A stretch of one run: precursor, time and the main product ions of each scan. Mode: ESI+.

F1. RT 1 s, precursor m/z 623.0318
[
331.942 / 90
393.961 / 192
413.971 / 139
415.965 / 116
455.982 / 170
475.988 / 194
477.986 / 278
540.004 / 914
558.014 / 275
623.031 / 999
]

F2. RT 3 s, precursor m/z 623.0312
[
331.943 / 89
393.962 / 163
413.970 / 109
415.963 / 112
455.982 / 126
475.988 / 166
477.984 / 323
540.003 / 910
558.016 / 320
623.031 / 999
]

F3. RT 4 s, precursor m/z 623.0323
[
331.943 / 97
393.962 / 187
415.964 / 141
455.981 / 170
475.991 / 169
477.985 / 324
540.003 / 861
541.008 / 97
558.014 / 286
623.032 / 999
]

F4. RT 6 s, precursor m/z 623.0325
[
331.943 / 124
393.963 / 172
413.969 / 122
415.966 / 105
455.983 / 146
475.989 / 195
477.985 / 361
540.004 / 901
558.015 / 289
623.032 / 999
]

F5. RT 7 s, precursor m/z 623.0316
[
393.963 / 155
413.970 / 102
415.966 / 100
455.981 / 146
475.990 / 137
477.984 / 308
540.004 / 820
541.006 / 102
558.015 / 290
623.033 / 999
]

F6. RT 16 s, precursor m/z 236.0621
[
104.079 / 139
148.987 / 540
149.990 / 46
162.020 / 999
163.022 / 71
164.018 / 45
177.045 / 395
192.070 / 45
236.063 / 180
]

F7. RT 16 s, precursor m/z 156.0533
[
81.013 / 104
82.021 / 126
83.029 / 392
93.015 / 282
95.030 / 298
110.044 / 999
111.046 / 54
]

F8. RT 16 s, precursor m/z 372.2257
[
95.031 / 385
154.110 / 999
155.114 / 79
175.097 / 124
198.104 / 899
199.107 / 92
]

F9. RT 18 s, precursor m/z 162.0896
[
58.031 / 33
70.032 / 50
81.037 / 37
84.014 / 67
84.998 / 595
98.031 / 265
102.062 / 993
103.010 / 753
104.014 / 36
162.090 / 999
]

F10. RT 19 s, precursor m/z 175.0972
[
68.017 / 50
70.032 / 999
71.036 / 55
84.050 / 50
113.045 / 55
116.043 / 120
128.046 / 46
128.079 / 54
130.072 / 175
175.096 / 46
]

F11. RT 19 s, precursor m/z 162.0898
[
70.033 / 231
84.013 / 177
84.998 / 476
96.052 / 154
98.031 / 659
102.063 / 999
103.010 / 726
114.064 / 116
116.041 / 127
162.089 / 999
]

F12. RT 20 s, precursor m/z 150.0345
[
60.978 / 628
73.992 / 247
74.028 / 142
84.014 / 999
85.016 / 216
86.996 / 341
102.026 / 363
104.023 / 397
110.006 / 330
133.005 / 427
]

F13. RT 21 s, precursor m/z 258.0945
[
84.050 / 792
86.066 / 294
104.079 / 541
112.023 / 537
124.013 / 779
124.974 / 818
130.024 / 310
130.060 / 999
150.043 / 267
184.052 / 489
]

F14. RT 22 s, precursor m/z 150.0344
[
60.978 / 262
73.993 / 163
82.009 / 141
84.012 / 213
102.025 / 149
104.025 / 112
107.007 / 112
110.007 / 905
135.005 / 999
135.986 / 148
]

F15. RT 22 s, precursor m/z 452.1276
[
127.013 / 900
130.024 / 280
136.037 / 351
137.021 / 540
143.987 / 186
161.999 / 947
177.011 / 241
179.027 / 999
233.042 / 455
308.078 / 233
]

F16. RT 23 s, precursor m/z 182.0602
[
77.007 / 105
91.024 / 999
92.029 / 94
95.019 / 359
105.016 / 67
107.021 / 310
119.023 / 667
123.018 / 560
136.051 / 637
147.022 / 103
]

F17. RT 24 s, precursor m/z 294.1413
[
86.066 / 204
112.012 / 80
128.081 / 125
132.076 / 151
143.033 / 87
161.045 / 210
212.109 / 317
230.121 / 999
258.118 / 380
276.129 / 235
]

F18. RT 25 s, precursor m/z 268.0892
[
136.037 / 999
137.021 / 122
152.033 / 103
]

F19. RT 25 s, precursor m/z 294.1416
[
86.066 / 226
88.008 / 94
132.076 / 168
143.033 / 105
161.046 / 235
212.110 / 352
230.121 / 999
231.125 / 116
258.118 / 397
276.128 / 203
]

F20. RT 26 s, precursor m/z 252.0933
[
119.008 / 71
136.036 / 999
137.021 / 187
195.093 / 115
208.125 / 69
]

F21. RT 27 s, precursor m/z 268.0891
[
119.007 / 31
136.036 / 999
137.021 / 143
152.033 / 134
]

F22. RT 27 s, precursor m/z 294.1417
[
86.065 / 177
128.081 / 168
132.076 / 120
161.047 / 223
166.050 / 271
193.113 / 444
212.110 / 265
230.121 / 999
258.118 / 514
276.129 / 216
]

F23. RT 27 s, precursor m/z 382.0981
[
125.998 / 70
136.997 / 71
137.020 / 65
185.078 / 236
186.083 / 46
261.017 / 999
262.020 / 174
263.008 / 56
320.094 / 841
321.097 / 113
]

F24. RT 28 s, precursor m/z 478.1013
[
184.963 / 99
186.979 / 634
199.052 / 335
202.974 / 128
204.991 / 999
205.993 / 108
206.987 / 106
210.980 / 170
228.992 / 296
349.052 / 375
]

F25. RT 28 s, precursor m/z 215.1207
[
70.033 / 347
72.048 / 333
84.998 / 42
86.065 / 58
116.043 / 999
117.047 / 65
121.049 / 68
138.078 / 131
139.082 / 44
182.070 / 156
]

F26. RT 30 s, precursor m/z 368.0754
[
145.039 / 221
178.022 / 410
180.002 / 418
185.077 / 972
186.084 / 321
188.991 / 206
206.019 / 430
207.027 / 188
265.006 / 999
324.083 / 940
]

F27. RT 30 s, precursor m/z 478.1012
[
145.037 / 103
153.043 / 107
184.963 / 103
186.978 / 619
199.052 / 321
202.975 / 119
204.990 / 999
210.981 / 148
228.992 / 270
349.053 / 405
]

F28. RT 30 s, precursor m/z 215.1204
[
70.032 / 433
72.049 / 483
83.026 / 48
84.929 / 69
110.043 / 72
112.084 / 69
116.043 / 999
138.077 / 139
139.072 / 58
182.071 / 195
]

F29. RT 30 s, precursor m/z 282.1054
[
120.054 / 105
136.036 / 999
137.021 / 428
150.053 / 137
151.039 / 33
152.032 / 58
153.017 / 39
]

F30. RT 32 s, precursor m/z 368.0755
[
120.054 / 999
127.006 / 184
166.064 / 270
178.025 / 240
180.001 / 121
185.077 / 515
186.084 / 165
206.020 / 155
265.007 / 445
324.082 / 410
]

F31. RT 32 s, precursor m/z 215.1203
[
70.032 / 206
72.048 / 213
84.050 / 44
84.928 / 45
116.043 / 999
121.048 / 36
142.061 / 39
146.075 / 36
182.072 / 84
]

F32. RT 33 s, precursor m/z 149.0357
[
77.007 / 301
79.023 / 221
91.024 / 237
93.040 / 50
95.020 / 262
102.017 / 80
103.026 / 999
104.029 / 76
105.017 / 418
121.039 / 49
]

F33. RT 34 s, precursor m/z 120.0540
[
77.007 / 590
91.024 / 484
92.027 / 58
95.020 / 201
102.018 / 103
103.025 / 999
104.029 / 158
105.017 / 315
118.037 / 112
120.053 / 119
]

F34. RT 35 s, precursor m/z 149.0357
[
77.006 / 386
78.011 / 66
79.023 / 119
84.014 / 117
91.024 / 282
95.018 / 265
102.018 / 127
103.026 / 999
105.016 / 290
134.010 / 60
]

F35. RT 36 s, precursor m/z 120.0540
[
77.007 / 538
78.011 / 83
91.025 / 436
95.019 / 236
102.019 / 134
103.025 / 999
104.029 / 144
105.016 / 348
118.038 / 103
120.054 / 153
]

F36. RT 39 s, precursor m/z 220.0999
[
69.995 / 187
85.034 / 177
90.025 / 474
95.021 / 348
97.994 / 580
113.033 / 160
124.049 / 999
142.062 / 354
184.076 / 261
202.087 / 351
]

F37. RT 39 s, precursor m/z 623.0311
[
331.941 / 82
393.962 / 165
413.968 / 110
415.968 / 91
455.983 / 143
475.988 / 173
477.984 / 282
540.003 / 789
558.015 / 272
623.031 / 999
]

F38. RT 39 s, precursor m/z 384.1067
[
136.037 / 142
162.055 / 238
163.057 / 34
188.036 / 134
192.032 / 152
206.048 / 105
234.045 / 168
252.057 / 999
253.060 / 120
]

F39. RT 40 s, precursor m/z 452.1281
[
127.013 / 878
130.026 / 201
143.987 / 203
161.999 / 909
177.011 / 160
179.028 / 999
233.041 / 627
249.143 / 230
308.080 / 207
322.165 / 365
]

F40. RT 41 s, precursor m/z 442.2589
[
95.030 / 120
261.145 / 37
278.173 / 66
279.156 / 895
280.160 / 165
323.149 / 51
337.248 / 97
338.233 / 999
339.238 / 286
382.226 / 133
]

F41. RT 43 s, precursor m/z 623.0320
[
331.943 / 102
393.963 / 173
413.973 / 109
415.963 / 126
455.983 / 186
475.989 / 181
477.985 / 317
540.003 / 921
558.016 / 310
623.033 / 999
]

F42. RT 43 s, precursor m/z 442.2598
[
95.030 / 140
113.043 / 41
278.172 / 71
279.157 / 977
280.160 / 173
323.149 / 42
337.249 / 82
338.233 / 999
339.235 / 261
382.226 / 137
]

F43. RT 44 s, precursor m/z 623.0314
[
331.942 / 116
393.962 / 205
413.970 / 149
415.965 / 105
455.982 / 187
475.988 / 200
477.985 / 351
540.003 / 877
558.013 / 354
623.032 / 999
]

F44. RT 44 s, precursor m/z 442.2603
[
95.031 / 128
279.156 / 999
280.159 / 176
295.155 / 51
323.147 / 59
337.247 / 111
338.233 / 981
339.236 / 241
382.221 / 134
383.221 / 43
]

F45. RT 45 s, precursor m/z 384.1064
[
136.037 / 145
162.055 / 285
163.056 / 31
188.036 / 179
192.032 / 169
206.048 / 115
234.045 / 163
252.057 / 999
253.060 / 107
384.106 / 31
]

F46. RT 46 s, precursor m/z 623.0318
[
331.943 / 106
393.962 / 201
413.968 / 158
415.965 / 121
455.981 / 188
475.989 / 159
477.984 / 327
540.004 / 890
558.014 / 272
623.033 / 999
]

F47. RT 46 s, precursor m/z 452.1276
[
83.016 / 229
127.013 / 616
130.023 / 261
161.999 / 880
179.027 / 999
233.042 / 324
249.143 / 309
308.079 / 251
322.166 / 213
410.231 / 207
]

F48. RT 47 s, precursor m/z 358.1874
[
83.029 / 92
95.032 / 102
110.043 / 999
111.047 / 78
156.053 / 472
249.144 / 107
294.167 / 564
312.177 / 484
340.177 / 410
358.186 / 692
]

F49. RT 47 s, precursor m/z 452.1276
[
83.018 / 148
127.013 / 793
130.024 / 243
162.000 / 821
177.011 / 192
179.028 / 999
185.078 / 159
233.041 / 395
249.143 / 166
308.078 / 220
]

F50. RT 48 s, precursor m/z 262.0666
[
145.052 / 99
172.064 / 86
173.050 / 94
174.081 / 90
198.047 / 126
200.062 / 374
216.059 / 149
244.055 / 727
245.059 / 79
262.067 / 999
]

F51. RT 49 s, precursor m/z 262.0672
[
145.051 / 79
172.065 / 96
173.049 / 83
174.081 / 80
198.046 / 163
200.062 / 479
216.059 / 172
244.055 / 931
245.058 / 95
262.067 / 999
]

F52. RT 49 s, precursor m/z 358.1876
[
95.031 / 137
110.043 / 999
127.007 / 91
156.054 / 393
224.062 / 80
294.168 / 365
295.163 / 78
312.179 / 403
340.178 / 324
358.187 / 980
]

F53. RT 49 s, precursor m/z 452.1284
[
75.990 / 231
83.018 / 205
127.013 / 837
143.987 / 211
161.999 / 904
177.010 / 189
179.026 / 999
233.041 / 435
245.045 / 211
308.078 / 295
]

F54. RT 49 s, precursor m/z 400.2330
[
95.031 / 455
110.044 / 216
249.145 / 140
279.156 / 409
294.168 / 632
297.167 / 999
298.172 / 207
340.175 / 954
341.177 / 186
356.244 / 425
]

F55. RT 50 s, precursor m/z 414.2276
[
110.043 / 285
156.053 / 465
166.100 / 100
184.112 / 225
249.144 / 999
250.147 / 219
276.156 / 163
322.165 / 117
365.172 / 105
382.200 / 229
]

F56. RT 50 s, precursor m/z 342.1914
[
95.031 / 67
110.043 / 935
111.046 / 55
112.059 / 31
156.053 / 407
294.169 / 40
296.183 / 566
297.184 / 94
298.197 / 41
342.191 / 999
]

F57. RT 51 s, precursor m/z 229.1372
[
69.037 / 53
70.032 / 419
84.999 / 75
86.066 / 632
95.032 / 63
116.044 / 999
120.055 / 51
121.010 / 35
127.008 / 74
140.053 / 76
]

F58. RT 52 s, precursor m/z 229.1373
[
69.037 / 71
70.032 / 460
86.066 / 665
116.043 / 999
117.048 / 52
127.007 / 61
133.050 / 51
139.027 / 75
140.053 / 57
158.061 / 53
]

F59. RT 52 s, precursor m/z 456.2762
[
95.031 / 334
154.110 / 261
184.113 / 487
278.172 / 572
321.180 / 445
337.249 / 999
338.251 / 233
380.256 / 835
381.254 / 287
412.284 / 202
]

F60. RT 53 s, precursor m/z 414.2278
[
110.043 / 633
156.053 / 567
166.098 / 218
184.110 / 328
185.078 / 344
186.084 / 238
249.142 / 999
250.144 / 290
276.157 / 364
322.165 / 213
]

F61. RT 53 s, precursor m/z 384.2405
[
95.031 / 533
96.034 / 35
113.043 / 76
279.156 / 43
281.172 / 999
282.175 / 154
340.248 / 367
341.252 / 62
]

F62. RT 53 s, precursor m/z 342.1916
[
95.031 / 148
110.043 / 999
111.047 / 65
156.053 / 317
281.172 / 162
294.168 / 72
296.183 / 471
297.185 / 67
340.249 / 53
342.191 / 585
]

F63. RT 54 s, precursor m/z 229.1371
[
69.038 / 30
70.032 / 240
72.048 / 50
86.066 / 528
116.043 / 999
127.007 / 84
]

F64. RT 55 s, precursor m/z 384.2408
[
95.031 / 478
113.043 / 77
127.006 / 33
279.156 / 42
281.172 / 999
282.175 / 159
283.096 / 54
340.248 / 351
341.252 / 75
342.174 / 33
]

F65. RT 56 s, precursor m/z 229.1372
[
70.033 / 208
83.029 / 112
86.065 / 524
114.064 / 84
116.043 / 999
117.047 / 41
127.005 / 103
130.026 / 64
142.061 / 65
183.127 / 45
]

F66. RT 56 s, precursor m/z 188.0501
[
91.024 / 205
115.027 / 380
116.033 / 65
117.030 / 179
118.038 / 999
142.041 / 237
143.048 / 650
144.056 / 192
146.036 / 276
170.038 / 77
]

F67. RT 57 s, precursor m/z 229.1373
[
70.033 / 328
84.050 / 43
86.066 / 461
99.991 / 32
114.063 / 114
116.043 / 999
117.046 / 31
142.061 / 141
]

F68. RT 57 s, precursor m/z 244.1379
[
83.018 / 73
83.054 / 59
84.013 / 181
84.049 / 47
84.998 / 999
86.002 / 60
118.096 / 56
130.025 / 75
144.077 / 136
185.059 / 105
]

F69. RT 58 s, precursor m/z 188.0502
[
91.024 / 132
115.027 / 384
117.032 / 114
118.038 / 999
119.043 / 70
142.041 / 223
143.048 / 559
144.056 / 166
146.036 / 240
170.038 / 97
]

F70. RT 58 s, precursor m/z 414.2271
[
110.043 / 228
149.073 / 97
156.054 / 440
166.100 / 84
184.113 / 237
249.143 / 999
250.146 / 200
276.156 / 191
365.172 / 93
382.199 / 209
]

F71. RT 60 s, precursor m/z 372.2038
[
110.043 / 999
156.053 / 567
249.144 / 961
250.146 / 131
276.157 / 139
294.168 / 447
326.196 / 226
340.175 / 627
341.179 / 115
372.203 / 922
]

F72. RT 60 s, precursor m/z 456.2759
[
95.031 / 384
154.111 / 236
166.101 / 183
184.113 / 458
278.173 / 485
321.179 / 336
337.249 / 999
338.251 / 255
380.257 / 748
381.253 / 280
]

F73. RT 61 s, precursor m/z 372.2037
[
110.043 / 999
156.054 / 455
231.131 / 99
249.144 / 737
250.146 / 141
276.156 / 177
294.168 / 288
326.195 / 212
340.176 / 392
372.204 / 723
]

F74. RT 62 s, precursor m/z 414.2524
[
95.030 / 442
237.141 / 134
279.156 / 636
280.160 / 98
311.185 / 999
312.189 / 201
338.233 / 207
339.237 / 90
370.260 / 403
371.266 / 78
]

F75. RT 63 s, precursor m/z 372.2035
[
95.029 / 178
110.043 / 999
156.053 / 579
249.143 / 781
250.146 / 230
276.155 / 219
294.169 / 536
326.196 / 193
340.175 / 418
372.204 / 807
]

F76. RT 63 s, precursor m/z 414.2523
[
95.031 / 483
235.128 / 85
237.141 / 94
279.155 / 599
280.160 / 128
311.184 / 999
312.187 / 240
338.234 / 256
370.261 / 397
371.265 / 85
]

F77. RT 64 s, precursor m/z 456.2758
[
95.031 / 462
154.111 / 200
166.100 / 238
184.113 / 503
278.171 / 588
321.181 / 439
337.249 / 999
338.252 / 217
380.257 / 806
381.255 / 261
]

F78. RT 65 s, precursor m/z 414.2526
[
95.031 / 304
237.144 / 64
279.156 / 371
293.176 / 62
309.110 / 60
311.184 / 999
312.185 / 166
338.231 / 84
370.260 / 404
371.264 / 78
]

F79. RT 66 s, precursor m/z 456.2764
[
95.031 / 352
149.073 / 226
154.111 / 345
184.112 / 360
278.171 / 606
321.182 / 379
337.249 / 999
338.251 / 208
380.257 / 737
381.250 / 201
]

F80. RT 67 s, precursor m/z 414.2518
[
95.030 / 320
113.045 / 81
185.076 / 52
279.156 / 379
280.157 / 67
311.184 / 999
312.187 / 260
338.233 / 94
370.260 / 332
371.263 / 103
]

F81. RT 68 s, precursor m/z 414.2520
[
95.031 / 352
113.042 / 93
237.143 / 177
279.157 / 406
280.163 / 104
311.184 / 999
312.187 / 267
338.231 / 147
370.260 / 262
371.266 / 125
]

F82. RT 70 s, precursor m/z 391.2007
[
116.042 / 84
150.070 / 75
194.097 / 72
212.113 / 73
230.121 / 999
231.127 / 104
242.085 / 106
307.154 / 305
355.176 / 224
357.192 / 94
]

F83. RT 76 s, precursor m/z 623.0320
[
331.943 / 86
393.964 / 117
413.968 / 121
415.967 / 106
455.980 / 137
475.989 / 181
477.982 / 323
540.003 / 818
558.014 / 277
623.032 / 999
]

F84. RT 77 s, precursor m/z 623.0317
[
331.943 / 119
393.962 / 193
413.967 / 117
415.966 / 142
455.980 / 147
475.989 / 192
477.983 / 370
540.004 / 943
558.016 / 263
623.031 / 999
]

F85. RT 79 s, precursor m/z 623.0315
[
393.963 / 235
413.969 / 131
415.964 / 140
455.980 / 172
475.989 / 206
477.986 / 358
540.004 / 908
541.004 / 104
558.016 / 313
623.033 / 999
]

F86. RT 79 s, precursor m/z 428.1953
[
110.044 / 272
156.054 / 131
293.176 / 113
320.183 / 482
321.190 / 135
366.192 / 293
382.188 / 255
383.195 / 102
384.199 / 133
428.196 / 999
]

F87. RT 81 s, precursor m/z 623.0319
[
331.943 / 101
393.965 / 205
413.969 / 132
415.966 / 116
455.982 / 164
475.990 / 206
477.985 / 343
540.003 / 892
558.014 / 276
623.032 / 999
]

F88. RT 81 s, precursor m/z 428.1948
[
110.044 / 386
156.053 / 243
320.186 / 679
321.187 / 215
327.124 / 111
338.196 / 179
366.193 / 240
382.189 / 270
383.192 / 170
428.196 / 999
]

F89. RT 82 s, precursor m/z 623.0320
[
331.943 / 102
393.963 / 199
413.968 / 136
415.964 / 135
455.983 / 160
475.989 / 179
477.985 / 355
540.003 / 902
558.016 / 295
623.032 / 999
]

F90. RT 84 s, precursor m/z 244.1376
[
83.019 / 342
84.998 / 999
101.030 / 97
102.030 / 47
110.044 / 59
144.078 / 50
154.981 / 52
185.062 / 130
186.067 / 46
187.074 / 52
]

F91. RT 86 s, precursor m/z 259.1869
[
70.031 / 201
82.034 / 49
84.047 / 96
84.928 / 41
100.047 / 406
110.042 / 41
116.044 / 88
127.061 / 129
128.044 / 999
196.147 / 50
]

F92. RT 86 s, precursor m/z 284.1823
[
95.030 / 350
109.049 / 214
110.044 / 999
152.072 / 498
156.054 / 313
165.080 / 695
237.140 / 169
238.175 / 569
282.165 / 861
284.182 / 196
]

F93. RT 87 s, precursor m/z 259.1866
[
70.033 / 270
84.048 / 78
100.047 / 576
101.052 / 49
114.027 / 54
116.044 / 158
127.061 / 53
128.045 / 999
129.051 / 67
130.975 / 64
]

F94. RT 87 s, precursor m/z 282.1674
[
83.030 / 119
95.030 / 216
109.048 / 312
110.045 / 249
152.070 / 502
165.080 / 737
221.149 / 147
237.145 / 167
238.174 / 637
282.167 / 999
]

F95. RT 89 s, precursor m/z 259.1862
[
70.032 / 375
84.050 / 176
99.064 / 83
100.046 / 322
101.051 / 69
114.027 / 140
116.043 / 347
127.061 / 110
128.045 / 999
145.073 / 77
]

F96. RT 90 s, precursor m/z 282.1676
[
95.031 / 209
109.048 / 338
110.047 / 191
152.070 / 545
156.053 / 130
165.079 / 707
221.146 / 158
237.141 / 224
238.174 / 495
282.166 / 999
]

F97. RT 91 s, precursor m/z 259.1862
[
70.032 / 478
84.049 / 95
99.064 / 80
100.047 / 407
114.028 / 107
116.043 / 518
127.060 / 74
128.045 / 999
129.047 / 66
196.146 / 70
]

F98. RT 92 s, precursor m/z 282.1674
[
95.032 / 325
109.048 / 348
110.054 / 295
124.060 / 294
152.070 / 538
165.080 / 678
221.147 / 160
237.142 / 207
238.175 / 515
282.167 / 999
]

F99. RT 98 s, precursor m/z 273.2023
[
84.050 / 399
91.024 / 58
96.051 / 130
98.067 / 363
114.064 / 85
128.043 / 80
142.061 / 999
143.067 / 82
159.088 / 66
210.165 / 64
]

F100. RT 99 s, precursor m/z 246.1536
[
84.998 / 999
86.001 / 61
86.067 / 37
88.081 / 34
98.957 / 43
136.969 / 35
144.076 / 111
156.076 / 36
187.075 / 136
246.154 / 46
]

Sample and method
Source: Lepiota clypeolaria
Instrument: impact HD
Setting: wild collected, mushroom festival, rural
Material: mushroom fruiting body tissue
Extract: methanol
Study: Mount Pisgah Mushrooms 2019 Samples
Tags: Mushrooms, Mount Pisgah
Repository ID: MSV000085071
